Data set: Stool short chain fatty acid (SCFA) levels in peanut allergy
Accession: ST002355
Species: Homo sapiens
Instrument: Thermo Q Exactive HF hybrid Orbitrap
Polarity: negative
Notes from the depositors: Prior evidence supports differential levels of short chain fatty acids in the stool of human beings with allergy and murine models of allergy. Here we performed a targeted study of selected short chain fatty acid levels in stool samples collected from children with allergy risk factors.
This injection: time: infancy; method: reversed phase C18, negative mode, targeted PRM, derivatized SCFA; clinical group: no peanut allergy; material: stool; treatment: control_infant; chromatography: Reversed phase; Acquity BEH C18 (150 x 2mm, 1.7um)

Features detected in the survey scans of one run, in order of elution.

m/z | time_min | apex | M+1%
199.9359 | 6.93 | 1.6e4 | -
369.9059 | 6.93 | 1.6e4 | -
477.0966 | 6.93 | 1.3e4 | -
244.9854 | 6.93 | 3.2e4 | -
174.9965 | 6.93 | 3.0e4 | -
298.1048 | 6.93 | 2.7e4 | -
259.9095 | 6.93 | 1.8e4 | -
286.9084 | 6.94 | 1.5e4 | -
181.0156 | 6.94 | 1.3e4 | -
456.8623 | 6.94 | 1.1e4 | -
342.9667 | 6.94 | 2.1e4 | -
245.0467 | 6.94 | 1.8e4 | -
224.9212 | 6.94 | 1.3e4 | -
165.0662 | 6.95 | 2.9e4 | -
152.0457 | 6.95 | 1.9e4 | -
289.9972 | 6.95 | 1.8e4 | -
316.8877 | 6.95 | 1.7e4 | -
307.9694 | 6.95 | 1.2e4 | -
305.9716 | 6.95 | 1.7e4 | -
191.9313 | 6.95 | 1.4e4 | -
157.0498 | 6.95 | 9.8e3 | -
165.0186 | 6.95 | 9.2e3 | -
207.2780 | 6.95 | 9.0e3 | -
187.8884 | 6.95 | 7.0e3 | -
332.9380 | 6.96 | 1.5e4 | -
334.9352 | 6.96 | 1.0e4 | -
414.8904 | 6.96 | 9.7e3 | -
166.9257 | 6.96 | 7.2e3 | -
226.9275 | 6.96 | 1.3e4 | -
388.8917 | 6.96 | 1.1e4 | -
296.0889 | 6.96 | 9.3e3 | -
188.1004 | 6.96 | 8.4e3 | -
180.9120 | 6.96 | 5.7e3 | -
232.9445 | 6.97 | 1.8e4 | -
287.9991 | 6.97 | 1.7e4 | -
250.9648 | 6.97 | 1.4e4 | -
373.9054 | 6.97 | 1.0e4 | -
197.9226 | 6.97 | 9.1e3 | -
244.9397 | 6.97 | 8.6e3 | -
218.9700 | 6.97 | 8.4e3 | -
239.1230 | 6.97 | 7.5e3 | -
235.8616 | 6.97 | 1.3e4 | -
223.9018 | 6.97 | 8.5e3 | -
227.9666 | 6.97 | 7.5e3 | -
164.0458 | 6.97 | 7.2e3 | -
234.1580 | 6.97 | 7.1e3 | -
187.9339 | 6.97 | 6.6e3 | -
380.9232 | 6.97 | 6.5e3 | -
168.9196 | 6.97 | 5.9e3 | -
196.9465 | 6.98 | 1.0e4 | -
242.8761 | 6.98 | 8.0e3 | -
216.9369 | 6.98 | 7.2e3 | -
230.8998 | 6.98 | 7.1e3 | -
199.9209 | 6.98 | 5.4e3 | -
199.8990 | 6.98 | 1.0e4 | -
462.8794 | 6.98 | 9.4e3 | -
184.8891 | 6.98 | 7.7e3 | -
216.9663 | 6.98 | 6.5e3 | -
249.9049 | 6.98 | 6.2e3 | -
354.8959 | 6.98 | 6.0e3 | -
244.8882 | 6.98 | 5.8e3 | -
280.0077 | 6.98 | 5.5e3 | -
180.0408 | 6.98 | 5.5e3 | -
321.9428 | 6.98 | 9.6e3 | -
265.9107 | 6.98 | 8.4e3 | -
199.9393 | 6.98 | 7.2e3 | -
192.9706 | 6.98 | 6.5e3 | -
174.9144 | 6.99 | 2.6e4 | -
328.8948 | 6.99 | 9.3e3 | -
228.9601 | 6.99 | 9.3e3 | -
284.0714 | 6.99 | 6.5e3 | -
333.8961 | 6.99 | 5.4e3 | -
420.8602 | 6.99 | 5.4e3 | -
307.8908 | 6.99 | 1.4e4 | -
182.9210 | 6.99 | 9.7e3 | -
316.0941 | 6.99 | 8.7e3 | -
469.9135 | 6.99 | 8.4e3 | -
270.9487 | 6.99 | 7.5e3 | -
283.9471 | 6.99 | 6.8e3 | -
468.8975 | 6.99 | 5.4e3 | -
193.0501 | 6.99 | 5.0e3 | -
213.0554 | 7.00 | 1.6e4 | -
209.9350 | 7.00 | 1.4e4 | -
350.8587 | 7.00 | 5.7e3 | -
166.9260 | 7.01 | 1.0e4 | -
201.9057 | 7.01 | 5.5e3 | -
204.9663 | 7.02 | 1.1e4 | -
209.0791 | 7.02 | 9.8e3 | -
323.9385 | 7.03 | 5.4e3 | -
241.8921 | 7.03 | 9.7e3 | -
367.1627 | 7.03 | 5.6e3 | -
274.9605 | 7.04 | 6.0e3 | -
185.0062 | 7.04 | 5.1e3 | -
324.9084 | 7.04 | 4.9e3 | -
210.9299 | 7.04 | 4.8e3 | -
171.0268 | 7.04 | 2.6e4 | -
190.8879 | 7.04 | 1.0e4 | -
325.8625 | 7.04 | 8.4e3 | -
300.9194 | 7.04 | 5.4e3 | -
390.8924 | 7.04 | 5.1e3 | -
317.8925 | 7.05 | 6.8e3 | -
300.9322 | 7.05 | 5.7e3 | -
183.9126 | 7.05 | 5.3e3 | -
171.9403 | 7.05 | 5.1e3 | -
224.8828 | 7.05 | 4.9e3 | -
284.9322 | 7.06 | 6.9e3 | -
442.1486 | 7.06 | 5.9e3 | -
435.8943 | 7.06 | 5.0e3 | -
441.8932 | 7.06 | 4.8e3 | -
339.9121 | 7.06 | 7.5e3 | -
481.8772 | 7.06 | 5.3e3 | -
290.8737 | 7.07 | 8.4e3 | -
267.8482 | 7.07 | 6.3e3 | -
377.8441 | 7.07 | 6.1e3 | -
187.8883 | 7.07 | 6.1e3 | -
151.0392 | 7.07 | 6.0e3 | -
158.0144 | 7.07 | 5.4e3 | -
160.9147 | 7.07 | 5.0e3 | -
264.9095 | 7.07 | 4.9e3 | -
191.1071 | 7.07 | 4.8e3 | -
204.9365 | 7.07 | 4.9e3 | -
199.8990 | 7.08 | 9.5e3 | -
198.9222 | 7.08 | 5.9e3 | -
324.9428 | 7.08 | 5.9e3 | -
267.8871 | 7.08 | 5.7e3 | -
296.1446 | 7.08 | 5.3e3 | -
468.8973 | 7.08 | 5.2e3 | -
161.8932 | 7.08 | 4.9e3 | -
240.9109 | 7.08 | 1.9e4 | -
333.8965 | 7.09 | 5.2e3 | -
171.9464 | 7.09 | 5.1e3 | -
272.9445 | 7.09 | 5.8e3 | -
184.9498 | 7.09 | 4.9e3 | -
319.0800 | 7.10 | 3.0e4 | -
241.0389 | 7.10 | 2.6e4 | -
223.0282 | 7.10 | 1.9e4 | -
207.9848 | 7.10 | 5.7e3 | -
396.8823 | 7.10 | 5.1e3 | -
256.9373 | 7.10 | 4.8e3 | -
160.8919 | 7.10 | 7.7e3 | -
288.0443 | 7.10 | 5.7e3 | -
460.8573 | 7.10 | 5.0e3 | -
298.8876 | 7.11 | 4.9e3 | -
482.8779 | 7.11 | 5.1e3 | -
268.8687 | 7.11 | 5.2e3 | -
377.8580 | 7.11 | 4.8e3 | -
174.9971 | 7.12 | 2.4e4 | -
343.8674 | 7.12 | 1.2e4 | -
235.9914 | 7.12 | 1.2e4 | -
181.0160 | 7.12 | 1.2e4 | -
389.8921 | 7.12 | 8.0e3 | -
363.8699 | 7.12 | 7.9e3 | -
243.0116 | 7.12 | 7.1e3 | -
188.8871 | 7.12 | 6.3e3 | -
249.0310 | 7.12 | 5.1e3 | -
250.8842 | 7.12 | 4.8e3 | -
182.9211 | 7.12 | 9.2e3 | -
272.9545 | 7.12 | 7.0e3 | -
170.8702 | 7.12 | 6.8e3 | -
363.8892 | 7.12 | 5.3e3 | -
189.0164 | 7.12 | 5.2e3 | -
358.8613 | 7.12 | 4.9e3 | -
241.8825 | 7.13 | 1.8e4 | -
257.9191 | 7.13 | 1.1e4 | -
321.9042 | 7.13 | 1.1e4 | -
279.1101 | 7.13 | 7.1e3 | -
282.9499 | 7.13 | 1.1e4 | -
154.8976 | 7.13 | 1.0e4 | -
225.9155 | 7.13 | 8.1e3 | -
193.0501 | 7.13 | 6.6e3 | -
402.8992 | 7.13 | 6.2e3 | -
343.8939 | 7.13 | 5.8e3 | -
325.1847 | 7.13 | 5.1e3 | -
318.8752 | 7.14 | 6.5e3 | -
303.9322 | 7.14 | 4.8e3 | -
199.8990 | 7.14 | 9.1e3 | -
317.1509 | 7.14 | 6.7e3 | -
165.9299 | 7.15 | 5.2e3 | -
362.8760 | 7.15 | 2.1e4 | -
174.0014 | 7.15 | 8.9e3 | -
400.9098 | 7.15 | 7.2e3 | -
227.9666 | 7.15 | 6.9e3 | -
345.8646 | 7.15 | 5.0e3 | -
154.0137 | 7.16 | 6.9e3 | -
227.0924 | 7.16 | 1.9e4 | -
199.8990 | 7.16 | 8.2e3 | -
278.0784 | 7.16 | 7.0e3 | -
291.8654 | 7.16 | 5.2e3 | -
358.8614 | 7.16 | 5.0e3 | -
261.8926 | 7.17 | 5.2e3 | -
295.9056 | 7.17 | 5.0e3 | -
182.9211 | 7.18 | 9.2e3 | -
278.9713 | 7.18 | 6.0e3 | -
254.9265 | 7.18 | 5.5e3 | -
174.9954 | 7.19 | 2.1e4 | -
235.9888 | 7.19 | 1.0e4 | -
241.1578 | 7.19 | 7.4e3 | -
180.0409 | 7.19 | 2.2e4 | -
276.9800 | 7.19 | 5.3e3 | -
341.9060 | 7.19 | 4.9e3 | -
287.9059 | 7.20 | 9.2e3 | -
271.9246 | 7.20 | 6.5e3 | -
174.9148 | 7.21 | 2.4e4 | -
421.8425 | 7.21 | 5.4e3 | -
282.9539 | 7.21 | 9.1e3 | -
298.1571 | 7.22 | 6.9e3 | -
292.8707 | 7.22 | 5.7e3 | -
365.8893 | 7.22 | 1.0e4 | -
324.8591 | 7.22 | 6.8e3 | -
167.0706 | 7.22 | 5.6e3 | -
333.8957 | 7.22 | 5.2e3 | -
317.0894 | 7.23 | 1.8e4 | -
181.0166 | 7.23 | 9.7e3 | -
214.9483 | 7.23 | 5.5e3 | -
284.9322 | 7.23 | 4.8e3 | -
199.8989 | 7.24 | 9.0e3 | -
287.9130 | 7.24 | 5.0e3 | -
489.8300 | 7.24 | 7.2e3 | -
220.9127 | 7.25 | 5.8e3 | -
189.0528 | 7.25 | 5.2e3 | -
209.1854 | 7.26 | 2.0e4 | -
199.8990 | 7.26 | 1.1e4 | -
354.8960 | 7.26 | 5.1e3 | -
296.1446 | 7.26 | 3.0e4 | -
329.1026 | 7.26 | 2.5e4 | 14
171.0193 | 7.26 | 6.9e3 | -
359.1406 | 7.26 | 5.9e3 | -
392.0146 | 7.26 | 5.8e3 | -
482.8779 | 7.26 | 5.7e3 | -
290.9494 | 7.26 | 4.9e3 | -
441.8932 | 7.26 | 4.9e3 | -
291.8654 | 7.26 | 4.9e3 | -
174.9142 | 7.27 | 2.3e4 | -
436.8776 | 7.27 | 1.7e4 | -
235.8618 | 7.27 | 1.2e4 | -
180.9294 | 7.27 | 1.1e4 | -
361.1136 | 7.27 | 9.8e3 | -
390.0169 | 7.27 | 7.6e3 | -
178.9935 | 7.27 | 5.2e3 | -
382.9118 | 7.27 | 4.9e3 | -
444.8916 | 7.27 | 4.8e3 | -
199.0971 | 7.27 | 7.6e3 | -
343.8939 | 7.27 | 5.1e3 | -
187.8731 | 7.27 | 5.1e3 | -
237.9076 | 7.27 | 5.1e3 | -
407.1190 | 7.27 | 4.9e3 | -
356.9244 | 7.28 | 5.2e3 | -
205.0115 | 7.28 | 7.3e3 | -
219.9310 | 7.28 | 5.9e3 | -
376.9043 | 7.29 | 9.1e3 | -
424.8187 | 7.29 | 7.8e3 | -
453.9270 | 7.29 | 5.7e3 | -
334.8809 | 7.29 | 5.6e3 | -
172.9291 | 7.29 | 4.8e3 | -
182.0644 | 7.29 | 1.4e4 | -
214.1446 | 7.29 | 1.3e4 | -
365.1834 | 7.29 | 9.6e3 | -
242.8763 | 7.29 | 7.3e3 | -
318.8752 | 7.29 | 6.5e3 | -
161.8933 | 7.29 | 4.9e3 | -
428.1791 | 7.30 | 9.1e3 | -
234.0521 | 7.30 | 8.5e3 | -
430.8616 | 7.30 | 8.5e3 | -
158.0144 | 7.30 | 5.0e3 | -
224.8828 | 7.30 | 5.2e3 | -
364.8783 | 7.31 | 5.0e3 | -
179.0344 | 7.31 | 5.0e3 | -
266.0785 | 7.31 | 2.4e4 | -
179.0456 | 7.31 | 2.3e4 | -
217.8653 | 7.31 | 1.7e4 | -
270.9487 | 7.31 | 5.6e3 | -
261.9199 | 7.31 | 4.9e3 | -
310.1573 | 7.32 | 1.6e4 | -
237.9560 | 7.32 | 5.0e3 | -
183.9125 | 7.32 | 5.8e3 | -
199.8989 | 7.33 | 8.7e3 | -
254.9265 | 7.33 | 4.8e3 | -
222.8857 | 7.33 | 6.6e3 | -
261.8926 | 7.33 | 5.7e3 | -
323.9007 | 7.33 | 6.4e3 | -
203.1477 | 7.34 | 2.6e4 | -
420.2146 | 7.34 | 2.2e4 | -
243.1238 | 7.34 | 8.3e3 | -
231.9554 | 7.34 | 6.4e3 | -
456.1914 | 7.34 | 6.2e3 | -
215.0096 | 7.35 | 2.6e4 | -
483.2103 | 7.35 | 1.1e4 | -
174.9961 | 7.37 | 2.3e4 | -
235.9899 | 7.37 | 1.1e4 | -
243.0107 | 7.37 | 6.6e3 | -
295.8820 | 7.37 | 5.2e3 | -
182.9211 | 7.38 | 8.5e3 | -
184.8892 | 7.38 | 5.4e3 | -
364.1324 | 7.39 | 1.4e4 | -
311.1690 | 7.39 | 1.4e4 | -
293.8851 | 7.39 | 1.4e4 | -
393.0357 | 7.39 | 1.1e4 | -
395.0331 | 7.39 | 7.6e3 | -
410.1378 | 7.39 | 6.9e3 | -
396.8822 | 7.39 | 4.9e3 | -
167.0706 | 7.39 | 4.8e3 | -
332.1214 | 7.39 | 3.1e4 | 18
207.8364 | 7.39 | 1.3e4 | -
198.9222 | 7.39 | 5.1e3 | -
420.8602 | 7.39 | 5.0e3 | -
362.1728 | 7.39 | 7.0e3 | -
350.8587 | 7.39 | 6.0e3 | -
193.9262 | 7.39 | 5.2e3 | -
366.8879 | 7.39 | 5.1e3 | -
180.9293 | 7.40 | 1.1e4 | -
233.0680 | 7.40 | 8.3e3 | -
235.9923 | 7.40 | 7.7e3 | -
291.8653 | 7.40 | 5.3e3 | -
380.9233 | 7.40 | 5.0e3 | -
174.9143 | 7.41 | 2.4e4 | -
235.8617 | 7.41 | 1.2e4 | -
168.9196 | 7.41 | 6.3e3 | -
355.8556 | 7.41 | 5.8e3 | -
154.0137 | 7.41 | 5.8e3 | -
264.0629 | 7.42 | 9.5e3 | -
196.9462 | 7.42 | 8.7e3 | -
199.8991 | 7.42 | 7.5e3 | -
329.1027 | 7.42 | 6.1e3 | -
411.8552 | 7.42 | 5.7e3 | -
254.9417 | 7.42 | 5.1e3 | -
333.8952 | 7.42 | 4.9e3 | -
340.0224 | 7.42 | 8.8e3 | -
256.9373 | 7.42 | 5.4e3 | -
300.9194 | 7.42 | 4.9e3 | -
181.9169 | 7.43 | 1.1e4 | -
356.1216 | 7.43 | 1.0e4 | -
316.0466 | 7.43 | 8.0e3 | -
199.8991 | 7.43 | 1.0e4 | -
321.0383 | 7.43 | 7.5e3 | -
407.2809 | 7.44 | 2.0e4 | -
475.2683 | 7.44 | 1.6e4 | -
310.1050 | 7.44 | 8.5e3 | -
178.0252 | 7.46 | 3.0e4 | -
328.1168 | 7.46 | 1.4e4 | -
242.8760 | 7.46 | 8.1e3 | -
166.0138 | 7.46 | 1.6e4 | -
439.0911 | 7.46 | 7.8e3 | -
326.0955 | 7.46 | 5.5e3 | -
323.9386 | 7.46 | 5.3e3 | -
222.9060 | 7.46 | 4.8e3 | -
393.0857 | 7.46 | 1.4e4 | -
423.9868 | 7.46 | 8.5e3 | -
298.8876 | 7.46 | 5.6e3 | -
204.9365 | 7.46 | 5.2e3 | -
290.8737 | 7.46 | 5.1e3 | -
421.9889 | 7.47 | 1.2e4 | -
389.1799 | 7.47 | 1.0e4 | -
196.0247 | 7.47 | 6.1e3 | -
441.8931 | 7.47 | 5.4e3 | -
299.0267 | 7.47 | 8.0e3 | -
154.9274 | 7.47 | 5.5e3 | -
492.8062 | 7.47 | 5.1e3 | -
215.8682 | 7.48 | 2.6e4 | -
174.9962 | 7.48 | 2.3e4 | -
235.9900 | 7.48 | 1.2e4 | -
181.0156 | 7.48 | 1.2e4 | -
269.9064 | 7.48 | 7.9e3 | -
222.9835 | 7.48 | 6.7e3 | -
318.8752 | 7.48 | 5.5e3 | -
216.9664 | 7.48 | 5.2e3 | -
243.0104 | 7.48 | 6.5e3 | -
489.8716 | 7.48 | 5.7e3 | -
169.0499 | 7.48 | 5.0e3 | -
292.9092 | 7.49 | 1.1e4 | -
235.1201 | 7.49 | 6.6e3 | -
287.9130 | 7.49 | 5.7e3 | -
290.9494 | 7.49 | 5.1e3 | -
330.8995 | 7.49 | 1.7e4 | -
177.9516 | 7.49 | 5.2e3 | -
231.9554 | 7.51 | 5.5e3 | -
322.1954 | 7.51 | 8.6e3 | -
249.9049 | 7.51 | 5.7e3 | -
207.9757 | 7.51 | 5.2e3 | -
293.1259 | 7.52 | 3.0e4 | -
365.8893 | 7.52 | 1.1e4 | -
356.1216 | 7.52 | 6.6e3 | -
295.8819 | 7.52 | 5.3e3 | -
411.8817 | 7.52 | 4.9e3 | -
199.0971 | 7.52 | 6.8e3 | -
222.9060 | 7.52 | 5.3e3 | -
276.9224 | 7.52 | 5.2e3 | -
286.0836 | 7.53 | 2.4e4 | -
252.9967 | 7.53 | 1.4e4 | -
292.8706 | 7.53 | 5.5e3 | -
204.0411 | 7.53 | 2.6e4 | -
333.8955 | 7.53 | 5.3e3 | -
199.8991 | 7.54 | 1.0e4 | -
196.0246 | 7.54 | 8.9e3 | -
243.0124 | 7.54 | 5.6e3 | -
348.9908 | 7.54 | 8.6e3 | -
171.0193 | 7.54 | 5.1e3 | -
169.0863 | 7.54 | 4.9e3 | -
174.9971 | 7.55 | 2.2e4 | -
235.9919 | 7.55 | 1.1e4 | -
181.0163 | 7.55 | 9.8e3 | -
